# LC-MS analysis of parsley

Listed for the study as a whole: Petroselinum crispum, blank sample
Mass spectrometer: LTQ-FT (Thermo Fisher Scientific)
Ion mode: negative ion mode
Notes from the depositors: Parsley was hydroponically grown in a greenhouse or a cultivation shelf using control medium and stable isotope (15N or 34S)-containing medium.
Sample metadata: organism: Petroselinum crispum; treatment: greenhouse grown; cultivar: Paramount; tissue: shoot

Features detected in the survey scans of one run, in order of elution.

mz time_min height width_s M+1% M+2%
751.190 13.75 4.6e4 10 21 -
863.287 13.75 3.9e4 8 29 -
409.075 13.75 3.4e4 10 - -
486.146 13.75 3.3e4 14 - -
828.260 13.75 2.8e4 16 - -
1093.305 13.75 2.5e4 10 - -
666.217 13.75 1.8e4 20 - -
371.120 13.78 8.8e4 16 13 -
179.056 13.78 7.6e4 16 - -
439.076 13.78 5.2e4 37 13 -
387.115 13.78 4.3e4 8 - -
581.623 13.81 2.6e4 11 - -
404.105 13.81 2.6e4 13 - -
526.231 13.81 2.4e4 12 - -
519.193 13.81 2.2e4 9 - -
489.183 13.84 7.0e4 9 17 -
609.188 13.84 6.3e4 12 22 -
781.203 13.84 5.7e4 9 34 -
439.086 13.84 4.7e4 9 - -
341.109 13.84 4.6e4 13 - -
799.211 13.87 7.6e4 10 25 -
267.072 13.87 2.6e4 12 - -
581.600 13.87 2.5e4 10 - -
353.109 13.87 2.2e4 10 - -
1148.373 13.87 2.1e4 8 - -
205.035 13.87 1.8e4 13 - -
537.203 13.90 8.9e4 8 21 -
961.264 13.90 8.7e4 8 29 -
457.097 13.90 6.7e4 8 - -
433.120 13.90 4.8e4 8 - -
806.256 13.90 4.7e4 10 - -
674.215 13.90 3.1e4 8 - -
477.146 13.90 2.8e4 8 - -
523.188 13.90 2.4e4 8 - -
849.307 13.90 1.8e4 8 - -
755.222 13.90 1.8e4 8 - -
762.266 13.90 1.8e4 8 - -
581.193 13.90 1.8e4 8 - -
563.183 13.94 7.6e4 13 25 -
813.250 13.94 6.9e4 8 - -
601.129 13.94 5.8e4 8 - -
945.292 13.94 5.5e4 8 - -
549.167 13.94 5.3e4 14 - -
968.309 13.94 5.2e4 8 - -
771.241 13.94 4.5e4 10 - -
625.219 13.94 4.2e4 8 - -
857.278 13.94 4.0e4 6 - -
389.130 13.94 2.7e4 10 - -
383.083 13.94 2.3e4 12 - -
711.219 13.94 2.1e4 12 - -
579.178 13.94 2.0e4 10 - -
535.188 13.94 1.9e4 13 - -
565.199 13.94 1.9e4 13 - -
1107.345 13.97 8.8e4 6 - -
1109.361 13.97 8.7e4 6 - -
815.267 13.97 8.7e4 8 - -
947.308 13.97 7.2e4 6 - -
581.584 13.97 4.2e4 10 - -
650.012 13.97 4.1e4 18 - -
653.214 13.97 3.5e4 19 - -
613.902 13.97 3.3e4 20 - -
480.444 13.97 2.8e4 19 - -
552.507 13.97 2.6e4 19 - -
741.228 13.97 2.2e4 6 - -
442.010 13.97 2.0e4 17 - -
547.150 13.97 1.7e4 17 - -
779.208 14.01 7.1e4 7 25 -
841.245 14.01 5.7e4 7 27 -
637.183 14.01 4.4e4 22 22 -
473.151 14.01 4.2e4 11 - -
769.224 14.01 4.0e4 7 - -
649.183 14.01 4.0e4 9 21 -
1211.390 14.01 4.0e4 5 - -
581.605 14.01 3.4e4 21 - -
607.172 14.01 2.6e4 22 - -
825.251 14.01 2.3e4 5 - -
613.929 14.01 2.1e4 27 - -
663.198 14.01 1.8e4 14 - -
619.209 14.01 1.7e4 7 - -
943.276 14.03 8.5e4 9 - -
513.110 14.03 6.1e4 7 14 -
838.132 14.03 5.8e4 9 - -
739.214 14.03 5.5e4 11 - -
261.073 14.03 5.3e4 9 - -
675.162 14.03 5.1e4 7 28 -
497.115 14.03 4.5e4 7 - -
737.235 14.03 4.3e4 9 - -
981.256 14.03 4.3e4 7 45 -
957.254 14.03 4.1e4 9 42 -
1225.371 14.03 3.5e4 7 - -
526.222 14.03 3.4e4 11 - -
581.613 14.03 3.2e4 9 - -
635.203 14.03 3.1e4 9 - -
650.026 14.03 3.1e4 11 - -
1047.287 14.03 2.9e4 7 - -
480.459 14.03 2.3e4 23 - -
1015.168 14.03 2.0e4 7 - -
867.272 14.03 1.9e4 7 - -
850.026 14.03 1.8e4 24 - -
617.120 14.06 7.8e4 9 31 -
